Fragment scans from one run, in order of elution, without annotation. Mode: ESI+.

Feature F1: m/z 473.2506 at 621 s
473.2516; 100 / 357.1482; 10 / 121.1007; 9 / 109.1008; 5 / 395.2603; 5 / 81.0702; 5 /
107.0854; 5 / 339.9142; 5 / 137.0968; 5 / 105.0697; 4

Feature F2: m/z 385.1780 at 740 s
385.1785; 100 / 324.3262; 23 / 123.0416; 17 / 137.0572; 10 / 197.0769; 6 / 103.0154; 4 /
101.9857; 4

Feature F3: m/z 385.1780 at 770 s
385.1788; 100 / 324.3253; 11 / 123.0417; 10 / 255.1191; 5 / 311.1448; 4 / 137.0578; 4 /
108.8996; 4 / 247.9564; 4 / 291.8997; 4 / 172.7971; 3

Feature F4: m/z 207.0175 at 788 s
115.9641; 100 / 133.9747; 44 / 184.0016; 14 / 156.9907; 10 / 116.9720; 8 / 165.9910; 7 /
207.0181; 2 / 138.9803; 2 / 165.1139; 2 / 142.9752; 1 / 102.9562; 1 / 190.0976; 1 /
148.0869; 1 / 98.9613; 1

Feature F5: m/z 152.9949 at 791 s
89.0020; 100 / 111.9683; 91 / 112.0179; 52 / 98.0073; 47 / 129.9789; 40 / 100.0143; 32 /
117.9595; 32 / 135.9700; 20 / 88.0043; 20 / 88.9524; 20 / 101.0111; 14 / 140.9753; 13 /
98.0173; 9 / 79.9966; 8 / 111.0202; 8 / 97.0096; 8 / 152.9948; 7 / 115.9641; 7 /
106.9631; 5 / 109.0194; 5 / 118.9677; 4 / 133.9747; 3 / 127.9891; 3 / 130.0166; 3 /
107.0124; 3 / 138.9799; 2 / 113.9636; 2 / 126.9720; 2

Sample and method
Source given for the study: environmental samples
Instrument: Q Exactive
Sample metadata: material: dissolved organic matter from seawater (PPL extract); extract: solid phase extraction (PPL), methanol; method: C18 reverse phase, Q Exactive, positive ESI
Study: Lab ETNP 2017 and 2018
